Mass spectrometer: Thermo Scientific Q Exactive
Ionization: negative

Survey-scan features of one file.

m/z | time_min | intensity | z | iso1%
143.035 | 11.66 | 1.2e5 | - | -
308.129 | 11.66 | 8.7e4 | - | -
92.044 | 11.66 | 8.2e4 | - | -
259.077 | 11.66 | 7.4e4 | - | -
377.913 | 11.66 | 6.4e4 | - | -
242.052 | 11.66 | 5.6e4 | - | -
89.016 | 11.66 | 5.6e4 | - | -
393.142 | 11.68 | 4.0e5 | - | -
117.033 | 11.68 | 3.4e5 | - | -
309.132 | 11.68 | 3.4e5 | - | -
110.045 | 11.68 | 3.2e5 | - | -
243.091 | 11.68 | 2.6e5 | - | -
88.040 | 11.68 | 2.2e5 | - | -
365.140 | 11.68 | 2.2e5 | - | -
370.934 | 11.68 | 2.1e5 | - | -
230.078 | 11.68 | 8.8e4 | - | -
372.129 | 11.68 | 8.2e4 | - | -
116.026 | 11.68 | 7.8e4 | - | -
116.035 | 11.68 | 6.3e4 | - | -
287.090 | 11.68 | 5.5e4 | - | -
300.100 | 11.68 | 5.2e4 | - | -
186.080 | 11.70 | 4.3e5 | - | -
102.046 | 11.70 | 3.4e5 | - | -
120.057 | 11.70 | 3.0e5 | - | -
378.908 | 11.70 | 2.9e5 | - | -
370.930 | 11.70 | 2.5e5 | - | -
205.051 | 11.70 | 2.3e5 | - | -
104.062 | 11.70 | 2.2e5 | - | -
433.160 | 11.70 | 1.9e5 | - | -
116.032 | 11.70 | 1.3e5 | - | -
121.033 | 11.70 | 1.0e5 | - | -
182.066 | 11.70 | 9.2e4 | - | -
156.067 | 11.70 | 8.6e4 | - | -
138.067 | 11.70 | 7.6e4 | - | -
397.156 | 11.70 | 7.1e4 | - | -
147.048 | 11.70 | 6.9e4 | - | -
234.981 | 11.70 | 6.6e4 | - | -
275.108 | 11.70 | 5.1e4 | - | -
229.066 | 11.73 | 4.4e5 | - | -
103.022 | 11.73 | 4.3e5 | - | -
369.153 | 11.73 | 3.8e5 | - | -
211.073 | 11.73 | 3.6e5 | - | -
153.059 | 11.73 | 2.4e5 | - | -
125.053 | 11.73 | 2.4e5 | - | -
219.010 | 11.73 | 2.2e5 | - | -
317.118 | 11.73 | 2.0e5 | - | -
201.071 | 11.73 | 1.6e5 | - | -
151.059 | 11.73 | 1.2e5 | - | -
563.230 | 11.73 | 1.2e5 | - | -
372.160 | 11.73 | 1.1e5 | - | -
130.060 | 11.73 | 1.1e5 | - | -
152.056 | 11.73 | 1.0e5 | - | -
392.139 | 11.73 | 8.2e4 | - | -
95.976 | 11.73 | 8.0e4 | - | -
266.076 | 11.73 | 7.5e4 | - | -
441.316 | 11.73 | 6.6e4 | - | -
353.149 | 11.73 | 6.5e4 | - | -
513.184 | 11.73 | 6.3e4 | - | -
247.947 | 11.73 | 6.1e4 | - | -
269.086 | 11.73 | 5.8e4 | - | -
452.159 | 11.73 | 5.8e4 | - | -
564.233 | 11.75 | 4.2e5 | - | -
453.163 | 11.75 | 3.1e5 | - | -
113.024 | 11.75 | 2.5e5 | - | -
123.092 | 11.75 | 2.5e5 | - | -
167.135 | 11.75 | 2.3e5 | - | -
105.072 | 11.75 | 2.1e5 | - | -
161.045 | 11.75 | 1.7e5 | - | -
184.153 | 11.75 | 1.5e5 | - | -
149.114 | 11.75 | 1.4e5 | - | -
343.066 | 11.75 | 1.0e5 | - | -
210.076 | 11.75 | 1.0e5 | - | -
376.142 | 11.75 | 1.0e5 | - | -
567.233 | 11.75 | 9.2e4 | - | -
619.244 | 11.75 | 9.2e4 | - | -
343.074 | 11.75 | 8.4e4 | - | -
136.001 | 11.75 | 6.9e4 | - | -
136.103 | 11.75 | 6.4e4 | - | -
377.914 | 11.75 | 6.0e4 | - | -
89.070 | 11.75 | 5.3e4 | - | -
378.384 | 11.75 | 5.3e4 | - | -
244.217 | 11.75 | 5.2e4 | - | -
243.973 | 11.75 | 4.6e4 | - | -
377.139 | 11.77 | 3.7e5 | - | -
118.001 | 11.77 | 3.4e5 | - | -
373.126 | 11.77 | 3.3e5 | - | -
378.912 | 11.77 | 2.4e5 | - | -
123.005 | 11.77 | 2.4e5 | - | -
379.383 | 11.77 | 2.3e5 | - | -
166.997 | 11.77 | 2.2e5 | - | -
105.004 | 11.77 | 1.9e5 | - | -
220.948 | 11.77 | 1.6e5 | - | -
183.994 | 11.77 | 1.5e5 | - | -
148.997 | 11.77 | 1.4e5 | - | -
116.112 | 11.77 | 1.3e5 | - | -
325.184 | 11.77 | 1.1e5 | - | -
218.006 | 11.77 | 8.9e4 | - | -
413.116 | 11.77 | 8.5e4 | - | -
145.051 | 11.77 | 7.2e4 | - | -
255.090 | 11.77 | 6.2e4 | - | -
339.200 | 11.77 | 5.9e4 | - | -
112.040 | 11.77 | 5.0e4 | - | -
316.121 | 11.77 | 4.8e4 | - | -
85.018 | 11.77 | 4.8e4 | - | -
187.041 | 11.77 | 4.6e4 | - | -
226.083 | 11.77 | 4.5e4 | - | -
378.378 | 11.77 | 4.5e4 | - | -
377.908 | 11.77 | 4.4e4 | - | -
89.992 | 11.77 | 4.2e4 | - | -
114.992 | 11.77 | 4.1e4 | - | -
114.056 | 11.79 | 8.7e4 | - | -
138.056 | 11.79 | 7.0e4 | - | -
331.097 | 11.79 | 6.3e4 | - | -
563.221 | 11.79 | 6.2e4 | - | -
193.062 | 11.79 | 4.5e4 | - | -
200.174 | 11.79 | 3.9e4 | - | -
92.006 | 11.82 | 2.6e5 | - | -
151.061 | 11.82 | 7.8e4 | - | -
136.040 | 11.82 | 5.4e4 | - | -
288.054 | 11.82 | 5.4e4 | - | -
227.087 | 11.84 | 3.5e5 | - | -
378.908 | 11.84 | 1.7e5 | - | -
269.212 | 11.84 | 4.8e4 | - | -
379.064 | 11.84 | 3.9e4 | - | -
289.050 | 11.87 | 2.5e5 | - | -
184.997 | 11.87 | 1.9e5 | - | -
262.123 | 11.87 | 1.3e5 | - | -
130.135 | 11.87 | 1.0e5 | - | -
141.070 | 11.87 | 9.4e4 | - | -
322.144 | 11.87 | 7.7e4 | - | -
212.068 | 11.87 | 4.9e4 | - | -
197.040 | 11.87 | 4.3e4 | - | -
244.113 | 11.89 | 3.3e5 | - | -
94.005 | 11.89 | 6.6e4 | - | -
116.035 | 11.89 | 5.9e4 | - | -
377.130 | 11.89 | 4.8e4 | - | -
140.963 | 11.91 | 9.1e4 | - | -
367.028 | 11.94 | 4.7e4 | - | -
99.009 | 11.94 | 4.7e4 | - | -
152.047 | 11.94 | 4.0e4 | - | -
243.082 | 11.94 | 4.0e4 | - | -
283.998 | 11.96 | 4.9e4 | - | -
135.971 | 11.98 | 9.0e4 | - | -
102.056 | 12.03 | 9.4e4 | - | -
116.032 | 12.03 | 7.2e4 | - | -
106.041 | 12.06 | 2.4e5 | - | -
74.016 | 12.06 | 5.6e4 | - | -
261.067 | 12.08 | 4.4e4 | - | -
381.107 | 12.08 | 3.9e4 | - | -
160.025 | 12.13 | 5.5e4 | - | -
94.951 | 12.15 | 5.8e4 | - | -
179.038 | 12.18 | 3.7e5 | - | -
162.068 | 12.20 | 6.8e4 | - | -
285.121 | 12.20 | 6.1e4 | - | -
368.127 | 12.20 | 3.9e4 | - | -
121.014 | 12.23 | 4.1e4 | - | -
141.070 | 12.30 | 8.3e4 | - | -
202.049 | 12.35 | 4.3e4 | - | -
123.989 | 12.38 | 6.1e4 | - | -
115.051 | 12.40 | 2.1e5 | - | -
94.951 | 12.40 | 5.0e4 | - | -
97.041 | 12.45 | 4.5e4 | - | -
96.977 | 12.50 | 1.3e5 | - | -
130.135 | 12.50 | 7.0e4 | - | -
95.010 | 12.50 | 5.6e4 | - | -
112.937 | 12.60 | 7.7e4 | - | -
144.975 | 12.60 | 6.6e4 | - | -
101.981 | 12.60 | 4.3e4 | - | -
204.913 | 12.60 | 4.1e4 | - | -
100.986 | 12.65 | 9.9e4 | - | -
141.071 | 12.65 | 7.5e4 | - | -
188.939 | 12.67 | 1.6e5 | - | -
193.035 | 12.67 | 5.4e4 | - | -
181.009 | 12.70 | 3.4e5 | 1 | 5
162.960 | 12.70 | 2.6e5 | - | -
270.943 | 12.70 | 1.0e5 | - | -
286.974 | 12.70 | 5.7e4 | - | -
198.954 | 12.70 | 4.6e4 | - | -
334.897 | 12.70 | 3.8e4 | - | -
246.981 | 12.72 | 1.3e5 | - | -
294.904 | 12.72 | 5.5e4 | - | -
204.971 | 12.75 | 2.4e5 | - | -
228.932 | 12.75 | 1.8e5 | - | -
143.991 | 12.75 | 8.3e4 | - | -
95.010 | 12.75 | 5.2e4 | - | -
310.935 | 12.75 | 4.9e4 | - | -
328.984 | 12.75 | 4.5e4 | - | -
223.020 | 12.77 | 1.0e5 | - | -
172.958 | 12.80 | 4.4e5 | - | -
154.947 | 12.80 | 2.6e5 | - | -
159.015 | 12.80 | 6.6e4 | - | -
256.996 | 12.80 | 3.8e4 | - | -
232.979 | 12.82 | 5.6e4 | - | -
173.957 | 12.84 | 4.6e4 | - | -
262.028 | 12.87 | 4.4e4 | - | -
245.997 | 12.89 | 1.1e5 | - | -
246.042 | 12.89 | 9.5e4 | - | -
272.108 | 12.92 | 2.7e5 | - | -
88.040 | 12.92 | 2.0e5 | - | -
305.079 | 12.92 | 1.2e5 | - | -
303.055 | 12.92 | 9.3e4 | - | -
249.016 | 12.92 | 5.2e4 | - | -
91.050 | 12.92 | 4.4e4 | - | -
202.033 | 12.94 | 1.7e5 | - | -
282.057 | 12.94 | 6.4e4 | - | -
140.033 | 12.94 | 6.0e4 | - | -
275.056 | 12.94 | 4.2e4 | - | -
232.925 | 12.94 | 3.8e4 | - | -
128.035 | 12.96 | 4.1e5 | 1 | 7
158.043 | 12.96 | 3.3e5 | - | -
168.028 | 12.96 | 2.0e5 | - | -
174.008 | 12.96 | 9.7e4 | - | -
287.086 | 12.96 | 9.7e4 | - | -
309.068 | 12.96 | 8.5e4 | - | -
341.094 | 12.96 | 5.7e4 | - | -
312.121 | 12.96 | 5.3e4 | - | -
122.022 | 12.96 | 4.5e4 | - | -
350.122 | 12.96 | 4.1e4 | - | -
363.077 | 12.96 | 4.1e4 | - | -
250.031 | 12.96 | 4.0e4 | - | -
173.045 | 12.96 | 3.7e4 | - | -
106.041 | 12.99 | 3.4e5 | - | -
102.056 | 12.99 | 3.1e5 | - | -
233.992 | 12.99 | 1.7e5 | - | -
235.954 | 12.99 | 1.5e5 | - | -
176.009 | 12.99 | 7.3e4 | - | -
334.063 | 12.99 | 6.6e4 | - | -
276.040 | 12.99 | 6.2e4 | - | -
127.897 | 12.99 | 5.3e4 | - | -
260.063 | 12.99 | 4.5e4 | - | -
208.935 | 12.99 | 4.3e4 | - | -
355.046 | 12.99 | 4.1e4 | - | -
205.072 | 12.99 | 4.1e4 | - | -
189.077 | 12.99 | 4.0e4 | - | -
292.016 | 13.01 | 3.2e5 | - | -
222.036 | 13.01 | 2.2e5 | - | -
281.073 | 13.01 | 2.1e5 | - | -
294.013 | 13.01 | 2.0e5 | - | -
125.900 | 13.01 | 1.5e5 | - | -
293.029 | 13.01 | 1.3e5 | - | -
196.994 | 13.01 | 1.2e5 | - | -
127.015 | 13.01 | 1.0e5 | - | -
353.050 | 13.01 | 9.8e4 | - | -
180.051 | 13.01 | 9.4e4 | - | -
303.131 | 13.01 | 8.6e4 | - | -
216.019 | 13.01 | 7.9e4 | - | -
400.131 | 13.01 | 7.9e4 | - | -
296.008 | 13.01 | 7.2e4 | - | -
235.987 | 13.01 | 6.6e4 | - | -
116.032 | 13.01 | 6.4e4 | - | -
422.114 | 13.01 | 5.4e4 | - | -
295.024 | 13.01 | 5.2e4 | - | -
185.082 | 13.01 | 5.2e4 | - | -
173.057 | 13.01 | 4.9e4 | - | -
235.974 | 13.01 | 4.3e4 | - | -
123.902 | 13.03 | 3.0e5 | - | -
462.114 | 13.03 | 2.2e5 | - | -
197.568 | 13.03 | 1.7e5 | - | -
242.098 | 13.03 | 1.2e5 | - | -
125.899 | 13.03 | 1.0e5 | - | -
89.926 | 13.03 | 8.8e4 | - | -
278.001 | 13.03 | 6.6e4 | - | -
300.002 | 13.03 | 5.2e4 | - | -
220.062 | 13.03 | 4.6e4 | - | -
236.953 | 13.06 | 4.0e5 | - | -
147.030 | 13.06 | 8.4e4 | - | -
314.930 | 13.06 | 4.9e4 | - | -
272.883 | 13.08 | 4.2e5 | - | -
238.000 | 13.08 | 3.7e5 | - | -
118.041 | 13.08 | 2.8e5 | - | -
192.911 | 13.08 | 2.6e5 | - | -
203.056 | 13.08 | 5.3e4 | - | -
137.987 | 13.08 | 5.1e4 | - | -
130.051 | 13.08 | 4.2e4 | - | -
409.001 | 13.11 | 1.1e5 | - | -
156.927 | 13.11 | 9.0e4 | - | -
648.899 | 13.11 | 5.9e4 | - | -
120.938 | 13.11 | 3.9e4 | - | -
134.916 | 13.11 | 3.7e4 | - | -
195.927 | 13.13 | 4.3e5 | - | -
314.877 | 13.13 | 2.4e5 | - | -
97.964 | 13.13 | 2.2e5 | - | -
135.895 | 13.13 | 2.2e5 | - | -
261.835 | 13.13 | 2.1e5 | - | -
176.917 | 13.13 | 2.1e5 | - | -
257.845 | 13.13 | 1.8e5 | - | -
106.041 | 13.13 | 1.6e5 | - | -
98.924 | 13.13 | 1.5e5 | - | -
292.895 | 13.13 | 1.3e5 | - | -
95.952 | 13.13 | 1.1e5 | - | -
178.951 | 13.13 | 1.0e5 | - | -
254.894 | 13.13 | 9.7e4 | - | -
254.949 | 13.13 | 8.7e4 | - | -
175.937 | 13.13 | 8.6e4 | - | -
271.938 | 13.13 | 8.0e4 | - | -
528.950 | 13.13 | 7.7e4 | - | -
330.842 | 13.13 | 7.7e4 | - | -
232.883 | 13.13 | 7.1e4 | - | -
100.960 | 13.13 | 6.0e4 | - | -
116.043 | 13.13 | 5.1e4 | - | -
180.942 | 13.13 | 4.3e4 | - | -
76.031 | 13.13 | 3.9e4 | - | -
81.953 | 13.13 | 3.8e4 | - | -
260.839 | 13.15 | 3.7e5 | - | -
218.905 | 13.15 | 1.8e5 | - | -
88.988 | 13.15 | 1.6e5 | - | -
98.987 | 13.15 | 1.3e5 | - | -
180.883 | 13.15 | 1.0e5 | - | -
198.881 | 13.15 | 6.1e4 | - | -
140.964 | 13.15 | 5.8e4 | - | -
338.855 | 13.15 | 5.8e4 | - | -
215.010 | 13.15 | 4.7e4 | - | -
130.041 | 13.15 | 4.4e4 | - | -
336.859 | 13.18 | 4.2e5 | - | -
103.040 | 13.18 | 2.5e5 | - | -
197.885 | 13.18 | 1.9e5 | - | -
456.808 | 13.18 | 1.7e5 | - | -
492.879 | 13.18 | 1.2e5 | - | -
141.070 | 13.18 | 1.0e5 | - | -
320.828 | 13.18 | 1.0e5 | - | -
116.969 | 13.18 | 8.2e4 | - | -
317.828 | 13.18 | 7.8e4 | - | -
318.827 | 13.18 | 7.0e4 | - | -
143.915 | 13.18 | 6.7e4 | - | -
136.893 | 13.18 | 6.2e4 | - | -
176.933 | 13.18 | 6.0e4 | - | -
612.829 | 13.18 | 5.5e4 | - | -
152.917 | 13.18 | 5.5e4 | - | -
198.884 | 13.18 | 5.4e4 | - | -
226.830 | 13.18 | 4.9e4 | - | -
319.828 | 13.18 | 4.4e4 | - | -
576.757 | 13.18 | 4.4e4 | - | -
124.040 | 13.18 | 4.1e4 | - | -
270.925 | 13.20 | 2.7e5 | - | -
143.071 | 13.20 | 1.9e5 | - | -
238.891 | 13.20 | 1.6e5 | - | -
294.831 | 13.20 | 1.2e5 | - | -
341.897 | 13.20 | 1.1e5 | - | -
253.914 | 13.20 | 1.1e5 | - | -
158.939 | 13.20 | 1.1e5 | - | -
254.911 | 13.20 | 8.1e4 | - | -
314.829 | 13.20 | 7.0e4 | - | -
137.892 | 13.20 | 6.4e4 | - | -
322.830 | 13.20 | 4.7e4 | - | -
478.790 | 13.20 | 4.7e4 | - | -
316.827 | 13.20 | 4.1e4 | - | -
173.009 | 13.20 | 3.9e4 | - | -
217.976 | 13.22 | 3.3e5 | - | -
166.014 | 13.22 | 2.7e5 | - | -
285.002 | 13.22 | 2.4e5 | - | -
196.903 | 13.22 | 2.2e5 | - | -
216.854 | 13.22 | 2.1e5 | - | -
273.883 | 13.22 | 1.8e5 | - | -
155.976 | 13.22 | 1.7e5 | - | -
118.009 | 13.22 | 1.6e5 | - | -
196.904 | 13.22 | 1.4e5 | - | -
260.873 | 13.22 | 1.3e5 | - | -
161.914 | 13.22 | 1.3e5 | - | -
122.025 | 13.22 | 1.3e5 | - | -
237.953 | 13.22 | 1.0e5 | - | -
132.900 | 13.22 | 1.0e5 | - | -
314.930 | 13.22 | 9.6e4 | - | -
218.942 | 13.22 | 9.0e4 | - | -
176.895 | 13.22 | 7.5e4 | - | -
100.926 | 13.22 | 7.3e4 | - | -
177.903 | 13.22 | 7.2e4 | - | -
129.019 | 13.22 | 6.9e4 | - | -
270.889 | 13.22 | 5.3e4 | - | -
234.958 | 13.22 | 4.7e4 | - | -
115.004 | 13.22 | 4.5e4 | - | -
133.014 | 13.25 | 2.3e5 | - | -
173.986 | 13.25 | 2.1e5 | - | -
200.945 | 13.25 | 2.1e5 | - | -
116.921 | 13.25 | 1.7e5 | - | -
100.934 | 13.25 | 1.5e5 | - | -
118.092 | 13.25 | 1.5e5 | - | -
132.923 | 13.25 | 1.4e5 | - | -
259.982 | 13.25 | 1.2e5 | - | -
140.963 | 13.25 | 1.1e5 | - | -
116.888 | 13.25 | 8.0e4 | - | -
265.011 | 13.25 | 6.9e4 | - | -
189.040 | 13.25 | 6.0e4 | - | -
274.880 | 13.25 | 5.0e4 | - | -
175.025 | 13.25 | 4.9e4 | - | -
214.039 | 13.25 | 3.9e4 | - | -
304.135 | 13.27 | 2.2e5 | - | -
112.052 | 13.27 | 2.0e5 | - | -
259.091 | 13.27 | 2.0e5 | - | -
165.019 | 13.27 | 1.6e5 | - | -
127.051 | 13.27 | 1.6e5 | - | -
156.028 | 13.27 | 1.0e5 | - | -
222.036 | 13.27 | 7.7e4 | - | -
221.053 | 13.27 | 7.7e4 | - | -
167.044 | 13.27 | 7.2e4 | - | -
227.065 | 13.27 | 5.8e4 | - | -
286.102 | 13.27 | 5.6e4 | - | -
175.061 | 13.27 | 4.7e4 | - | -
247.069 | 13.27 | 4.3e4 | - | -
341.985 | 13.27 | 4.0e4 | - | -
292.016 | 13.30 | 1.1e5 | - | -
